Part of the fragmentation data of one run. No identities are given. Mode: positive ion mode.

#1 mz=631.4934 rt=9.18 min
strong (>30%): 629.4785 631.4952
medium (5-30%): 120.0803 159.1216 175.0861 178.1166 209.1432 210.2183 246.0376 252.0929 253.1311 279.2364 289.1892 291.1882 297.2812 311.1756 324.2866 333.1832 337.2695 365.3216 375.2509 376.2217 377.2700 377.3143 379.2018 514.4697 615.4489 629.3983

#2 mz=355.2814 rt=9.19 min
strong (>30%): 355.2801
medium (5-30%): 95.0755 159.1166 219.1373 222.0473 263.2341 269.7232 277.1781 337.2463
weak (<5%): 223.0567 353.3498

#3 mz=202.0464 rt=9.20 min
strong (>30%): 202.0436
medium (5-30%): 182.0382

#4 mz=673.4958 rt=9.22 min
strong (>30%): 391.2415 392.2489 393.2724 655.5187 671.4890 673.4897
medium (5-30%): 97.0628 124.0820 125.0927 189.1186 240.1568 277.1992 279.2300 311.2120 331.1154 339.2856 351.2665 357.0685 359.2971 368.2886 394.2516 394.3326 421.2701 534.3785 556.4734 658.5194 671.3712 671.4445

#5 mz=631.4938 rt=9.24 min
strong (>30%): 629.4863 631.4918
medium (5-30%): 175.1390 187.1328 195.1166 248.1873 250.1765 251.1771 261.2200 277.2131 279.2303 281.1266 311.2446 313.2817 337.2203 337.2704 339.3042 347.2339 349.2639 350.2894 357.0558 366.2519 368.2229 378.2905 457.3128 523.4199 584.3438 616.4738

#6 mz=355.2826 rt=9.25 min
strong (>30%): 222.0645 223.0399 251.1341 261.2086 279.2393 337.2620 338.2643 353.1511 353.2653 353.2923 353.3540

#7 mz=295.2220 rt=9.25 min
strong (>30%): 95.0482 109.0838 166.1295 166.8895 168.1060 169.1248 223.1332 233.2336 250.2280 277.2204 278.1822 279.2172 293.2094
medium (5-30%): 141.1080 157.8875 168.8322 277.1967

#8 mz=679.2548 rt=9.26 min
strong (>30%): 337.0963 337.1104 365.1286 676.5248 677.5148
medium (5-30%): 233.1165 235.1490 264.1497 283.2424 292.2459 296.2568 300.2226 309.1691 338.0789 338.1031 339.1019 348.3263 351.2520 354.2796 366.1420 393.2686 394.2554 395.2655 395.3025 426.3036 675.4682 675.5244 676.5764

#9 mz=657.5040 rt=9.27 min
strong (>30%): 177.0965 177.1587 183.2026 235.2165 297.2468 308.2471 314.2822 319.2182 324.2970 345.1632 357.3149 377.2710 380.2519 399.3111 413.3010 414.2722 469.3353 654.5007 655.4226 655.5107
medium (5-30%): 156.1061 227.1611 277.1469 280.2519 405.3541 421.2727 487.4332 622.4340

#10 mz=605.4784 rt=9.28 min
strong (>30%): 605.4789
medium (5-30%): 123.0830 183.1407 205.1934 221.1522 233.1806 241.1581 251.1501 259.2005 261.1028 291.1820 293.2127 295.2667 314.2838 321.2290 337.2781 349.2385 351.2528 353.2711 365.1278 365.1486 377.2175 448.3440 589.4669 591.4321 602.4818 603.4526 603.4801

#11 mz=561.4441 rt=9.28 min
strong (>30%): 279.2281 561.4399
medium (5-30%): 95.0766 99.0693 127.1180 142.1279 161.1301 207.1418 221.1507 245.2143 250.1634 251.2400 262.1644 269.2421 277.2215 278.1651 281.2364 290.1951 295.2295 305.1926 307.2635 307.3026 319.2280 386.3309 450.3854 558.5015 559.4085 559.4489

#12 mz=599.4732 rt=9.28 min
strong (>30%): 317.2062 599.4675
medium (5-30%): 162.1365 173.1329 175.1029 192.1395 229.1328 233.1175 258.1575 261.0821 269.2489 293.2160 317.1752 319.1813 319.2284 320.1582 320.2224 321.2228 325.2321 335.2283 340.2643 345.1989 499.3856 530.4046 533.4788 564.4561 581.4194 597.4603

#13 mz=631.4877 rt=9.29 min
strong (>30%): 629.4726 631.4816
medium (5-30%): 319.1449 337.2720 368.2248 377.1546 377.2600 378.2750
weak (<5%): 81.0685 153.0571 153.1253 207.1670 219.1695 234.1779 251.2058 303.1636 306.2094 322.2988 349.2214 350.3304 356.2836 357.2650 367.3646 371.2859 553.4503 614.5040 617.5313 628.4824

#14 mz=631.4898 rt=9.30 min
strong (>30%): 629.4763 631.4869
medium (5-30%): 349.2260 377.2716 378.2703
weak (<5%): 185.1570 203.1165 245.2127 245.2326 248.1387 251.1264 257.0756 285.0110 301.1888 303.2204 307.2342 313.1422 317.2060 336.3279 346.2237 349.1760 350.2401 353.2266 367.2628 375.9676 546.4171 577.5240 616.4259

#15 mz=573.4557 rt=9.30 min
strong (>30%): 113.0996 161.1272 167.1071 177.1240 234.1799 290.2076 291.2000 307.2034 309.2282 317.2003 318.2114 337.1068 375.2577 570.4532
medium (5-30%): 111.0807 123.0785 183.1017 201.1676 275.1756 288.2003 291.1342 293.2150 297.2871 310.2226 319.2121 365.1238 432.2748 571.4294

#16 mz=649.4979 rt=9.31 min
strong (>30%): 337.1036 353.2637
medium (5-30%): 102.0500 107.0897 121.0638 184.0713 193.1178 203.1345 210.1000 239.2286 277.2257 278.2041 283.1743 292.2222 325.3037 338.1092 339.2650 351.2328 367.1825 368.2553 376.2931 378.2708 383.2889 391.2521 501.4026 505.3571 507.3594 647.4767

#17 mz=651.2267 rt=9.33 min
strong (>30%): 337.0932 338.1010
medium (5-30%): 95.0780 109.0936 130.1457 169.1107 175.1316 235.1807 293.1956 306.2421 323.2975 335.2518 336.1544 336.2982 367.2536 394.1994 479.3666 501.4649 574.4650 630.3939 631.3846 631.4924 633.3656 648.4973 649.4130 649.4444 649.4995 649.5475

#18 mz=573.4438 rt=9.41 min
strong (>30%): 189.1055 319.2185 573.4399
medium (5-30%): 95.0749 105.0645 121.0966 151.1120 171.0970 173.1028 173.1221 177.1121 259.1718 259.2108 265.2529 277.2060 279.2318 291.1904 293.2365 295.2281 297.2407 298.2329 308.2302 317.0744 317.2043 318.2201 320.2290 405.3691 428.3039

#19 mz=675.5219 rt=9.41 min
strong (>30%): 283.2670 335.2023 365.1334 559.3920 675.5167
medium (5-30%): 99.0535 167.0692 212.0642 243.1283 277.1252 281.1403 283.2150 284.2564 295.2203 321.2489 324.2602 340.2693 347.2253 365.0517 365.0930 396.3114 412.2869 417.2156 533.3951 534.4031 547.3903 661.5910 673.5423

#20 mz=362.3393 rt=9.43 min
strong (>30%): 163.0732 362.3377
medium (5-30%): 164.0784 222.1568 249.2021 265.2347 279.2472 281.1456
weak (<5%): 166.1067

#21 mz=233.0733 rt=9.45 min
strong (>30%): 233.0728
medium (5-30%): 207.1393

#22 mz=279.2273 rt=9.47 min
strong (>30%): 279.2267
medium (5-30%): 95.0794 105.0361 113.0938 121.0940 145.0510 168.0975 177.0797 181.1228 205.1201 209.1522 277.2188

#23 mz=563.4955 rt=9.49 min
strong (>30%): 563.4982
medium (5-30%): 102.0986 111.1135 113.0792 149.1276 151.1457 163.1253 165.1066 175.1570 181.1228 189.1107 218.1404 263.2144 263.2377 277.1965 279.2405 282.2336 310.2870 352.2959 560.4608 561.4565 561.5070
weak (<5%): 282.1958 298.0896 299.2492 313.2682 323.2852 561.2939

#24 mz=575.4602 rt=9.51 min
strong (>30%): 183.1282 195.1376 277.2143 297.2405 319.2220
medium (5-30%): 95.0808 99.0826 121.0956 169.1641 173.1216 179.1160 179.1411 190.1064 213.1514 246.2157 265.2420 274.1808 277.1836 279.2045 279.2369 281.2138 291.1852 295.1946 295.2275 296.2900 308.2245 320.2233 573.4633

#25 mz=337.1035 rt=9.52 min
strong (>30%): 337.1006
medium (5-30%): 278.2455 335.1740
weak (<5%): 319.2878 335.3579

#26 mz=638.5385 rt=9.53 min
strong (>30%): 279.2279 297.2391
medium (5-30%): 111.1200 183.1291 251.2317 280.2288 298.2216 298.2497 299.2504 339.2825 635.5267
weak (<5%): 81.0628 120.0548 137.1364 153.1308 169.1513 177.1381 183.0973 184.1165 233.2216 237.1997 261.2287 308.1925 309.2280 342.2907 355.2468 617.5047 635.4351

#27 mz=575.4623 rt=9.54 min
strong (>30%): 575.4625
medium (5-30%): 108.0910 161.1315 163.1174 163.1357 179.1378 182.1091 213.1484 239.1852 247.2377 251.2131 279.2035 279.2387 289.1660 295.2288 297.2195 297.2528 298.2439 319.2264 320.2160 321.2321 573.4416 573.4986
weak (<5%): 189.1104 259.2402 297.1673 319.1241 551.1846

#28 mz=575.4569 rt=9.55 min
strong (>30%): 575.4600
medium (5-30%): 319.2224
weak (<5%): 95.0742 173.1075 180.1792 190.1153 199.1684 221.2395 243.2039 249.1263 257.1878 277.2081 279.2245 287.9837 290.1833 294.2561 295.2223 297.2528 303.2335 319.1367 320.2083 321.2148 459.3961 478.3836 517.4470 572.4563 573.4244 573.4725

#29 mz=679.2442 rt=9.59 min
strong (>30%): 337.1023 365.0963 365.1366
medium (5-30%): 100.1111 101.0675 117.0613 121.0969 141.0810 267.2164 268.2001 283.2520 284.2747 318.2703 337.0175 337.0773 338.0607 338.0971 366.1372 366.1710 367.0794 393.3192 394.3376 399.2095 402.3004 509.3696 661.3812 676.4818 677.5266

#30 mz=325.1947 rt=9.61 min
strong (>30%): 325.1922
medium (5-30%): 240.1536 269.1263 279.8721 285.0106 289.1576 309.1943 323.1761

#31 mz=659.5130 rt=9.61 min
strong (>30%): 657.4947 659.5139
medium (5-30%): 83.0624 375.2393 377.2289 377.2625 623.4650 657.3546
weak (<5%): 174.1159 195.1094 197.0672 227.1306 228.1568 260.2159 263.2162 279.2434 283.2638 297.2381 302.1504 319.2120 341.2134 376.2396 379.1805 383.2531 389.2578 639.4896 655.4835 656.5132

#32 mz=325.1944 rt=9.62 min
strong (>30%): 267.1178 306.1884 307.2721 323.1831

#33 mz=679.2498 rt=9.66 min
strong (>30%): 337.0907 365.1363 366.1417
medium (5-30%): 101.0670 111.0750 132.0699 153.1333 227.1138 276.1880 283.2646 284.2504 295.2374 337.0495 338.1052 391.2802 394.2809 397.2913 400.3114 481.3120 495.4128 563.3822 603.4581 663.4845 676.5173 676.6044 677.3669 677.5326 677.5759

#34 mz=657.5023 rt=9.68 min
strong (>30%): 657.4947
medium (5-30%): 180.1327 309.2887 319.1652 319.2216 330.2326 337.2856 355.2820 358.3064 377.2592 379.2458 623.4326 655.4571 655.5236
weak (<5%): 261.2325 283.2486 297.2007 323.2893 362.0070 371.2264 371.2599 372.1745 373.3234 375.2258 375.2610 377.3425 378.2726 620.5135

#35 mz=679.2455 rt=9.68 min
strong (>30%): 337.0941 365.1294
medium (5-30%): 113.0860 195.0657 211.1851 219.1426 227.1284 239.1539 275.2083 283.2282 283.2664 284.2646 321.1289 337.0420 338.1009 340.2511 353.2137 365.0353 365.0878 366.1400 367.1260 379.2468 394.2356 415.3163 445.2126 471.3440 660.5150 676.5154

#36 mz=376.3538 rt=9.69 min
strong (>30%): 149.0044 205.1560 222.1911 276.2493 294.2742 320.2958

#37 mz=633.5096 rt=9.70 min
strong (>30%): 633.5071
medium (5-30%): 377.2687 378.2506 378.2785 631.4879
weak (<5%): 95.0842 107.0523 111.0719 151.0965 196.1477 271.2625 275.1810 277.1714 279.2268 283.1331 283.2587 290.2085 293.2253 319.1824 339.2849 351.2625 353.2626 602.4664 617.5064 618.5078 630.4620 631.5768 631.6183

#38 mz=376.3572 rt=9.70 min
strong (>30%): 376.3526
medium (5-30%): 196.0586 247.2282 285.0724 285.3366 333.2077
weak (<5%): 194.9101 195.8173

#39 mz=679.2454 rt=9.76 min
strong (>30%): 337.0997 365.1344
medium (5-30%): 97.1022 283.2617 337.0114 338.1164 365.0666 366.0271 366.0543 366.1424 367.0941 677.5368
weak (<5%): 101.0715 119.0597 221.2028 250.9258 295.2046 365.3197 367.1573 377.3105 393.2692 445.1438 445.2291 477.2873 520.4332 552.5988 659.4888 676.5804

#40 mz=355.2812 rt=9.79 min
strong (>30%): 355.2766
medium (5-30%): 175.2089 235.1428 251.2079 279.2253 316.0328 340.1821 353.1437
weak (<5%): 353.2654

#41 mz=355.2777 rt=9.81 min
strong (>30%): 355.2798
medium (5-30%): 280.2216 311.7585
weak (<5%): 167.1034

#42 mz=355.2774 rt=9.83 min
strong (>30%): 355.2740
medium (5-30%): 311.1285 326.1302 353.2427

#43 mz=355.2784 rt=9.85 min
strong (>30%): 219.1947 222.0365 256.2000 293.1824

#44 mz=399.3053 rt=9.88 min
strong (>30%): 165.0838 397.2995 397.3238
medium (5-30%): 397.3841

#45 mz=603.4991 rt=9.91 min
strong (>30%): 319.2074 365.1331 366.1514 601.4717 601.5474 603.4938
medium (5-30%): 153.0819 167.1525 189.1635 193.0820 214.1384 237.1878 245.1444 261.0976 261.1204 262.1021 265.2323 277.2159 304.2757 317.2021 334.3340 343.2044 366.1063 367.1541 387.9183 389.2470 492.9210 601.3875

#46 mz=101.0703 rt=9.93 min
strong (>30%): 101.0705

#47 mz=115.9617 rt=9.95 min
strong (>30%): 115.9603
medium (5-30%): 83.3845

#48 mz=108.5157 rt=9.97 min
strong (>30%): 81.9368 90.9476

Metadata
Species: Homo sapiens
MS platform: maXis
Sample: treatment: decomposition of donor body outdoors; extract: 80% methanol; clinical group: deceased; method: reverse phase C18, positive ESI, maXis II; material: skin swab
Dataset: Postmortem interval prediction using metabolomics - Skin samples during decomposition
